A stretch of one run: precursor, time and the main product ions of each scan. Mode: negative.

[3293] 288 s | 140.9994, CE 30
major [33-100%]: 75.9584, 84.9730, 87.8958, 98.0090, 103.1071, 108.8605, 111.8430, 115.8612, 116.1091, 117.0942, 126.8841, 136.1696

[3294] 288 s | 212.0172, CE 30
major [33-100%]: 140.9998, 146.0959, 148.1115
moderate [8-33%]: 92.0490, 136.0419, 156.0108
minor [0-8%]: 134.0264

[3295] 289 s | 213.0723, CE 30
major [33-100%]: 147.0993, 149.1150
moderate [8-33%]: 92.0490, 93.0522, 136.0423, 137.0457, 140.9999, 142.0032, 148.1115, 157.0146
minor [0-8%]: 156.0113

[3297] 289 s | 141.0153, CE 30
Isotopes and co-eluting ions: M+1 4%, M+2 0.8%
major [33-100%]: 102.9221, 122.4065

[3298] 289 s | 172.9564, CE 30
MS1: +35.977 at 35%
major [33-100%]: 154.9457
moderate [8-33%]: 172.9564

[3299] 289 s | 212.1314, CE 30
major [33-100%]: 140.9999, 146.0959, 148.1116
moderate [8-33%]: 92.0489, 136.0421, 156.0109
minor [0-8%]: 134.0265

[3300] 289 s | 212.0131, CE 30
major [33-100%]: 146.0958, 148.1116
moderate [8-33%]: 92.0490, 136.0421, 140.9999, 156.0109

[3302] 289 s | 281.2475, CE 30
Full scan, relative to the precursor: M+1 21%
major [33-100%]: 281.2475
minor [0-8%]: 70.3101

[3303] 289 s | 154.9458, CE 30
major [33-100%]: 154.9458
minor [0-8%]: 72.9914, 86.9259, 146.0715

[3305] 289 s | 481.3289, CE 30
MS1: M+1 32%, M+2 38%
major [33-100%]: 70.5685, 73.8217, 97.6499, 108.5187, 212.4717

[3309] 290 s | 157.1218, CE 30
major [33-100%]: 113.9247, 157.1219
moderate [8-33%]: 98.9374
minor [0-8%]: 75.0072, 79.8709, 92.0491, 93.0524, 96.9745, 113.0955, 124.0946, 129.1284, 130.1691

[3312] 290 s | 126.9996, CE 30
major [33-100%]: 71.1364, 80.0149, 85.5977, 86.3892, 102.5274

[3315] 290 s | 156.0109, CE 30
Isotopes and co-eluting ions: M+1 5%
major [33-100%]: 92.0490, 156.0109
minor [0-8%]: 78.9719, 79.9797

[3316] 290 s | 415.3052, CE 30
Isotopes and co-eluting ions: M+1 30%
major [33-100%]: 314.8718
moderate [8-33%]: 71.1498, 74.1149, 120.5447, 134.4527, 174.3962, 279.3484, 347.2603

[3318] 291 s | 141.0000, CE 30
major [33-100%]: 70.9484, 72.0819, 72.0994, 73.9035, 75.9961, 83.0597, 83.9660, 86.8885, 87.0144, 92.0822, 101.9397, 103.8974, 104.8511, 108.0029, 114.8481, 115.8735, 122.9568, 126.1105, 134.0410, 135.1217

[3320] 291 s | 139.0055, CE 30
major [33-100%]: 96.9585
moderate [8-33%]: 139.0052
minor [0-8%]: 71.9582, 88.2542, 123.3178

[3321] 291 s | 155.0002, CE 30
major [33-100%]: 72.9914, 81.0086

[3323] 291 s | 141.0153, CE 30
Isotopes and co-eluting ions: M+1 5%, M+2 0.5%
major [33-100%]: 136.9839

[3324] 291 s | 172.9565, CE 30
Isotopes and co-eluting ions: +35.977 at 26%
major [33-100%]: 154.9458
moderate [8-33%]: 172.9564

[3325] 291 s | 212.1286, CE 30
major [33-100%]: 146.0959, 148.1116
moderate [8-33%]: 92.0489, 136.0422, 140.9999, 156.0108

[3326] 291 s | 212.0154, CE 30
major [33-100%]: 140.9998, 146.0958, 148.1116
moderate [8-33%]: 92.0489, 136.0423, 156.0109
minor [0-8%]: 93.0330, 134.0266, 212.0143

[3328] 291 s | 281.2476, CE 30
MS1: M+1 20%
major [33-100%]: 281.2476
minor [0-8%]: 70.3100

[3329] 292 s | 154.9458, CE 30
major [33-100%]: 154.9458
minor [0-8%]: 70.9896, 72.0470, 72.9915, 111.0799, 142.1542

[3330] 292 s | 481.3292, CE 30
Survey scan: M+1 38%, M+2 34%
major [33-100%]: 391.2330
moderate [8-33%]: 274.9335

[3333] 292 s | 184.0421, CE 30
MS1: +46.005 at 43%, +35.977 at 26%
major [33-100%]: 184.0421
moderate [8-33%]: 166.0316
minor [0-8%]: 76.9684, 78.9836, 89.0584, 94.9790, 130.1256, 153.8833, 182.0270

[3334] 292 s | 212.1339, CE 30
major [33-100%]: 146.0958, 148.1116
moderate [8-33%]: 92.0489, 136.0420, 140.9996, 156.0109

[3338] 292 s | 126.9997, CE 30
major [33-100%]: 112.6119, 118.2536

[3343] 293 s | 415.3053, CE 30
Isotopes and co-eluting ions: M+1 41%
major [33-100%]: 314.8724
moderate [8-33%]: 72.0699, 187.8810, 288.1951, 332.8853, 378.8657

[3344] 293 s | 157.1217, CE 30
major [33-100%]: 113.9246, 157.1219
moderate [8-33%]: 98.9377
minor [0-8%]: 87.8983, 93.0523, 96.9746, 110.8430, 113.0954, 116.0246

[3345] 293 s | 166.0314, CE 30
major [33-100%]: 91.3605, 114.5348, 128.3562, 134.2105, 164.0163

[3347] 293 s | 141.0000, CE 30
major [33-100%]: 72.9007, 92.0881, 94.1281, 104.0944, 104.1182, 105.9793, 112.0316, 117.8575, 133.1605

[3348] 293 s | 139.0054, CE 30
major [33-100%]: 96.9585
moderate [8-33%]: 139.0054
minor [0-8%]: 77.4458, 79.3409, 115.3877

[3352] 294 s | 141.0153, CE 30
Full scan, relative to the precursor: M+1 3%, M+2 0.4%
major [33-100%]: 98.9545, 101.5012, 113.0607

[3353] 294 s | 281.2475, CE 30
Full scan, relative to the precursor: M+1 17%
major [33-100%]: 281.2474
minor [0-8%]: 70.3099

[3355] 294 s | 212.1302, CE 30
major [33-100%]: 92.0489, 141.0000, 146.0959, 148.1115
moderate [8-33%]: 136.0422, 156.0111

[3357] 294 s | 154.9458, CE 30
major [33-100%]: 154.9458
minor [0-8%]: 72.9912, 82.4901

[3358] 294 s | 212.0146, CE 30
major [33-100%]: 92.0490, 140.9999, 146.0959, 148.1115
moderate [8-33%]: 136.0420, 156.0110

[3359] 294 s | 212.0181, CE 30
major [33-100%]: 92.0489, 140.9999, 146.0959, 148.1116
moderate [8-33%]: 136.0421, 156.0110
minor [0-8%]: 134.0264

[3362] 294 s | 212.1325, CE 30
major [33-100%]: 92.0489, 140.9999, 146.0960, 148.1116
moderate [8-33%]: 136.0422, 156.0111
minor [0-8%]: 134.0263

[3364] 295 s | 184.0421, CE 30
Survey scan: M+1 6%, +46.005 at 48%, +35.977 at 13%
major [33-100%]: 184.0421
moderate [8-33%]: 166.0313
minor [0-8%]: 76.9684, 94.9787, 114.9790, 182.0260

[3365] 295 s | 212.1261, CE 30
major [33-100%]: 140.9999, 146.0959, 148.1116
moderate [8-33%]: 92.0489, 136.0421, 156.0109, 212.1228
minor [0-8%]: 134.0269

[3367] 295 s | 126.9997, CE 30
major [33-100%]: 80.3897, 88.4619, 115.4890

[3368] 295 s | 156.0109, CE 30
major [33-100%]: 92.0490, 156.0109
minor [0-8%]: 78.9718, 79.9795

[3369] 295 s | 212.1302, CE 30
major [33-100%]: 146.0959, 148.1116
moderate [8-33%]: 92.0489, 136.0420, 140.9998, 156.0107
minor [0-8%]: 134.0267

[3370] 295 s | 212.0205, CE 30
major [33-100%]: 92.0489, 146.0960, 148.1116
moderate [8-33%]: 136.0420, 140.9998, 156.0110
minor [0-8%]: 134.0266

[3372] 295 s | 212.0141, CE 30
major [33-100%]: 92.0490, 141.0000, 146.0959, 148.1116
moderate [8-33%]: 136.0420, 156.0110
minor [0-8%]: 134.0267

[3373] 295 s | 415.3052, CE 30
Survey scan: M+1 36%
major [33-100%]: 314.8724, 378.8641
moderate [8-33%]: 116.0797, 149.0597, 261.8634, 261.8972, 276.2011, 332.8840

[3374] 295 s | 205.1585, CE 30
major [33-100%]: 205.1586
minor [0-8%]: 165.8543

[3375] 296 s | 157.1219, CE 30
major [33-100%]: 113.9245, 157.1219
moderate [8-33%]: 93.0521, 98.9376
minor [0-8%]: 70.0853, 75.0070, 96.9748, 113.0953, 150.0797

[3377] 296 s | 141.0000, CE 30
major [33-100%]: 85.1152, 106.4309

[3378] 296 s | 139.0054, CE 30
major [33-100%]: 96.9585, 139.0055

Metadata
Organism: Homo sapiens
Acquired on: Thermo Q Exactive Plus Orbitrap
Preparation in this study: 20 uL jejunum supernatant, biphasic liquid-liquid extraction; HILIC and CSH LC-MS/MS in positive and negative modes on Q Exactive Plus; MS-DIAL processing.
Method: CSH, negative mode
Material: jejunum lumen supernatant
Time: time point 8
This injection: factor: Time point 8
Dataset: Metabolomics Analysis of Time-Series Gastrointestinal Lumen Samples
